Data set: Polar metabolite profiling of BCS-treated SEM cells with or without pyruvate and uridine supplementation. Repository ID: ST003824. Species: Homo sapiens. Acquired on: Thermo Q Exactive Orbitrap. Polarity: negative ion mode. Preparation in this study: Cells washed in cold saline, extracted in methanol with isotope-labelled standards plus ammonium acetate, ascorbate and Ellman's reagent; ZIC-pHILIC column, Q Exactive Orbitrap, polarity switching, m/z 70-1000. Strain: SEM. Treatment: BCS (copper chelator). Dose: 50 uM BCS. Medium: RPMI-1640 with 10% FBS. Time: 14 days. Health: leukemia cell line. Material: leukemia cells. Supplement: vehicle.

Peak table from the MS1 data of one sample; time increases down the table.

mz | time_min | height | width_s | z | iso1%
200.974 | 10.28 | 6.7e4 | 9 | - | -
613.142 | 10.31 | 2.9e5 | 9 | 1 | 22
408.032 | 10.31 | 1.6e5 | 18 | - | -
175.016 | 10.31 | 1.3e5 | 9 | - | -
109.040 | 10.31 | 9.9e4 | 18 | - | -
559.097 | 10.31 | 7.5e4 | 12 | - | -
440.998 | 10.31 | 6.7e4 | 21 | - | -
426.069 | 10.31 | 6.3e4 | 9 | - | -
368.008 | 10.31 | 6.0e4 | 14 | - | -
424.041 | 10.33 | 3.9e5 | 23 | - | -
406.031 | 10.33 | 3.1e5 | 11 | - | -
197.977 | 10.33 | 1.6e5 | 9 | - | -
253.050 | 10.33 | 1.2e5 | 9 | - | -
247.967 | 10.33 | 1.0e5 | 11 | - | -
127.076 | 10.33 | 6.8e4 | 30 | - | -
407.027 | 10.35 | 1.1e6 | 12 | - | -
503.054 | 10.35 | 4.8e5 | 3 | 1 | 24
351.057 | 10.35 | 1.0e5 | 5 | - | -
394.052 | 10.35 | 8.6e4 | 5 | 1 | 25
320.062 | 10.35 | 5.9e4 | 15 | - | -
257.981 | 10.36 | 2.8e5 | 3 | 1 | 14
364.991 | 10.36 | 2.7e5 | 6 | 1 | 16
108.003 | 10.36 | 1.9e5 | 61 | - | -
175.033 | 10.36 | 1.9e5 | 38 | - | -
175.017 | 10.36 | 1.9e5 | 15 | - | -
185.082 | 10.36 | 1.5e5 | 162 | - | -
359.043 | 10.36 | 1.1e5 | 5 | - | -
377.034 | 10.36 | 9.8e4 | 9 | - | -
201.113 | 10.36 | 8.9e4 | 35 | - | -
138.986 | 10.36 | 8.8e4 | 52 | - | -
154.981 | 10.36 | 7.6e4 | 14 | - | -
187.061 | 10.36 | 6.7e4 | 23 | - | -
134.047 | 10.36 | 6.2e4 | 6 | - | -
389.035 | 10.36 | 6.2e4 | 5 | - | -
99.045 | 10.36 | 6.0e4 | 44 | - | -
506.059 | 10.36 | 5.9e4 | 6 | - | -
341.073 | 10.39 | 4.4e5 | 31 | 1 | 12
755.080 | 10.39 | 2.1e5 | 11 | 1 | 28
421.023 | 10.39 | 1.4e5 | 9 | - | -
426.040 | 10.39 | 1.2e5 | 11 | - | -
365.009 | 10.39 | 7.8e4 | 14 | - | -
417.052 | 10.39 | 7.7e4 | 11 | - | -
197.913 | 10.39 | 7.5e4 | 18 | - | -
118.998 | 10.39 | 6.3e4 | 18 | - | -
423.022 | 10.41 | 6.6e5 | 8 | - | -
415.036 | 10.41 | 2.1e5 | 6 | - | -
422.026 | 10.41 | 2.0e5 | 8 | - | -
399.043 | 10.41 | 1.3e5 | 9 | - | -
310.988 | 10.41 | 6.0e4 | 11 | - | -
459.001 | 10.43 | 7.0e4 | 8 | - | -
112.988 | 10.44 | 3.8e5 | 6 | - | -
228.996 | 10.44 | 3.7e5 | 10 | 1 | 5
437.019 | 10.44 | 1.9e5 | 8 | 1 | 14
235.170 | 10.44 | 1.0e5 | 25 | - | -
145.123 | 10.44 | 6.4e4 | 27 | - | -
197.977 | 10.46 | 2.1e5 | 12 | - | -
578.960 | 10.46 | 1.9e5 | 26 | 1 | 47
140.012 | 10.49 | 8.4e5 | 6 | - | -
278.998 | 10.49 | 5.9e4 | 15 | - | -
347.040 | 10.51 | 3.6e5 | 11 | 1 | 11
108.003 | 10.51 | 2.1e5 | 24 | - | -
197.995 | 10.51 | 2.0e5 | 37 | - | -
157.087 | 10.51 | 1.7e5 | 167 | - | -
78.959 | 10.51 | 1.5e5 | 6 | - | -
231.027 | 10.51 | 1.1e5 | 9 | - | -
197.999 | 10.51 | 8.1e4 | 12 | - | -
208.986 | 10.51 | 6.9e4 | 12 | - | -
154.003 | 10.51 | 6.7e4 | 12 | - | -
114.056 | 10.51 | 6.0e4 | 20 | - | -
140.012 | 10.54 | 1.1e6 | 12 | - | -
112.988 | 10.54 | 4.1e5 | 6 | - | -
248.973 | 10.54 | 3.7e5 | 58 | - | -
172.958 | 10.54 | 1.5e5 | 26 | - | -
198.061 | 10.54 | 8.5e4 | 20 | - | -
153.990 | 10.54 | 7.7e4 | 44 | - | -
148.994 | 10.54 | 6.5e4 | 38 | - | -
155.108 | 10.54 | 6.2e4 | 23 | - | -
154.947 | 10.54 | 5.9e4 | 14 | - | -
197.978 | 10.56 | 2.3e5 | 20 | - | -
294.083 | 10.56 | 1.2e5 | 38 | - | -
229.012 | 10.56 | 9.3e4 | 13 | - | -
381.981 | 10.59 | 3.5e5 | 13 | - | -
103.004 | 10.59 | 2.8e5 | 14 | - | -
166.054 | 10.59 | 1.7e5 | 171 | - | -
175.017 | 10.59 | 1.5e5 | 26 | - | -
366.068 | 10.59 | 1.2e5 | 40 | - | -
135.971 | 10.59 | 6.9e4 | 43 | - | -
219.968 | 10.59 | 6.5e4 | 11 | - | -
175.086 | 10.59 | 6.0e4 | 23 | - | -
351.057 | 10.61 | 1.7e5 | 5 | - | -
359.043 | 10.61 | 1.4e5 | 9 | - | -
78.959 | 10.62 | 2.8e5 | 6 | - | -
172.025 | 10.62 | 2.6e5 | 12 | - | -
323.062 | 10.62 | 1.5e5 | 20 | - | -
349.041 | 10.62 | 1.5e5 | 13 | - | -
175.018 | 10.62 | 1.1e5 | 18 | - | -
305.051 | 10.62 | 1.1e5 | 15 | - | -
116.983 | 10.62 | 9.6e4 | 55 | - | -
265.020 | 10.62 | 7.8e4 | 6 | - | -
205.035 | 10.62 | 6.8e4 | 14 | - | -
183.103 | 10.62 | 6.0e4 | 26 | - | -
118.998 | 10.62 | 5.9e4 | 12 | - | -
365.036 | 10.64 | 8.3e5 | 21 | 1 | 15
86.025 | 10.64 | 1.4e5 | 11 | - | -
237.989 | 10.64 | 8.4e4 | 12 | - | -
197.913 | 10.64 | 7.3e4 | 9 | - | -
337.041 | 10.64 | 6.8e4 | 12 | - | -
395.027 | 10.66 | 1.4e5 | 10 | - | -
381.068 | 10.66 | 7.7e4 | 8 | - | -
284.041 | 10.66 | 7.0e4 | 12 | - | -
361.022 | 10.67 | 3.9e5 | 9 | 1 | 16
201.004 | 10.67 | 3.7e5 | 23 | - | -
393.048 | 10.67 | 2.6e5 | 15 | - | -
427.054 | 10.67 | 1.6e5 | 13 | 1 | 21
261.109 | 10.67 | 1.3e5 | 9 | - | -
360.026 | 10.67 | 1.2e5 | 8 | - | -
201.981 | 10.67 | 7.6e4 | 38 | - | -
185.986 | 10.67 | 7.0e4 | 50 | - | -
192.963 | 10.67 | 6.7e4 | 11 | - | -
373.022 | 10.67 | 6.6e4 | 12 | - | -
392.051 | 10.67 | 6.1e4 | 15 | - | -
229.035 | 10.69 | 9.8e4 | 9 | - | -
333.059 | 10.69 | 1.2e6 | 9 | 1 | 10
391.032 | 10.69 | 8.8e5 | 20 | - | -
365.054 | 10.69 | 6.8e5 | 7 | - | -
78.959 | 10.69 | 4.9e5 | 12 | - | -
409.043 | 10.69 | 4.6e5 | 12 | 1 | 15
375.038 | 10.69 | 3.8e5 | 15 | 1 | 15
201.038 | 10.69 | 3.1e5 | 14 | - | -
177.004 | 10.69 | 2.7e5 | 12 | - | -
239.077 | 10.69 | 2.3e5 | 12 | - | -
314.905 | 10.69 | 1.9e5 | 14 | - | -
283.030 | 10.69 | 1.8e5 | 12 | - | -
363.074 | 10.69 | 1.8e5 | 9 | 1 | 16
170.994 | 10.69 | 1.3e5 | 11 | - | -
159.030 | 10.69 | 9.4e4 | 15 | - | -
259.970 | 10.69 | 9.2e4 | 9 | - | -
174.017 | 10.69 | 8.9e4 | 20 | - | -
322.045 | 10.69 | 8.3e4 | 9 | - | -
126.020 | 10.69 | 6.0e4 | 21 | - | -
288.996 | 10.69 | 6.0e4 | 11 | - | -
367.105 | 10.71 | 3.2e5 | 8 | 1 | 15
359.119 | 10.71 | 3.0e5 | 9 | 1 | 13
309.046 | 10.71 | 1.9e5 | 14 | - | -
366.109 | 10.71 | 8.1e4 | 6 | - | -
378.072 | 10.71 | 7.6e4 | 8 | - | -
161.045 | 10.72 | 1.3e6 | 12 | 1 | 6
395.064 | 10.72 | 1.3e6 | 8 | 1 | 13
134.017 | 10.72 | 1.1e6 | 6 | - | -
259.022 | 10.72 | 7.6e5 | 9 | 1 | 10
397.080 | 10.72 | 6.0e5 | 8 | 1 | 15
277.033 | 10.72 | 5.4e5 | 8 | 1 | 3
379.069 | 10.72 | 5.0e5 | 9 | - | -
194.946 | 10.72 | 4.6e5 | 12 | - | -
176.936 | 10.72 | 3.6e5 | 12 | - | -
394.068 | 10.72 | 3.2e5 | 8 | - | -
112.988 | 10.72 | 3.2e5 | 8 | - | -
216.928 | 10.72 | 2.9e5 | 14 | - | -
174.947 | 10.72 | 2.7e5 | 14 | - | -
285.018 | 10.72 | 2.5e5 | 8 | - | -
364.057 | 10.72 | 1.9e5 | 7 | - | -
125.024 | 10.72 | 1.7e5 | 12 | - | -
396.083 | 10.72 | 1.6e5 | 9 | - | -
408.047 | 10.72 | 1.5e5 | 13 | - | -
198.918 | 10.72 | 1.2e5 | 12 | - | -
141.019 | 10.72 | 1.2e5 | 14 | - | -
270.986 | 10.72 | 1.1e5 | 12 | - | -
362.995 | 10.72 | 1.0e5 | 14 | - | -
313.004 | 10.72 | 9.6e4 | 10 | - | -
351.073 | 10.72 | 8.8e4 | 5 | - | -
143.035 | 10.72 | 8.6e4 | 46 | - | -
236.902 | 10.72 | 8.3e4 | 12 | - | -
284.022 | 10.72 | 8.3e4 | 4 | - | -
357.027 | 10.72 | 7.6e4 | 12 | - | -
406.043 | 10.72 | 7.6e4 | 15 | - | -
229.976 | 10.72 | 7.6e4 | 18 | - | -
133.007 | 10.72 | 7.3e4 | 9 | - | -
361.057 | 10.72 | 7.3e4 | 9 | - | -
334.880 | 10.72 | 6.4e4 | 11 | - | -
132.973 | 10.72 | 6.4e4 | 6 | - | -
275.040 | 10.72 | 6.3e4 | 17 | - | -
349.022 | 10.74 | 6.1e5 | 13 | 1 | 19
351.038 | 10.74 | 5.4e5 | 9 | 1 | 14
333.027 | 10.74 | 4.9e5 | 9 | 1 | 14
320.067 | 10.74 | 4.6e5 | 6 | - | -
315.016 | 10.74 | 1.8e5 | 9 | 1 | 6
319.011 | 10.74 | 1.6e5 | 9 | - | -
348.025 | 10.74 | 1.5e5 | 15 | - | -
332.030 | 10.74 | 1.4e5 | 8 | - | -
350.041 | 10.74 | 1.2e5 | 9 | - | -
390.981 | 10.74 | 8.5e4 | 7 | - | -
399.041 | 10.74 | 7.2e4 | 6 | - | -
305.032 | 10.74 | 7.1e4 | 11 | - | -
330.047 | 10.74 | 6.7e4 | 9 | - | -
275.021 | 10.74 | 7.0e5 | 6 | 1 | 9
299.015 | 10.74 | 2.9e5 | 11 | 1 | 11
390.036 | 10.74 | 2.3e5 | 20 | - | -
215.033 | 10.74 | 1.8e5 | 12 | - | -
274.025 | 10.74 | 1.6e5 | 6 | - | -
254.913 | 10.74 | 1.6e5 | 11 | - | -
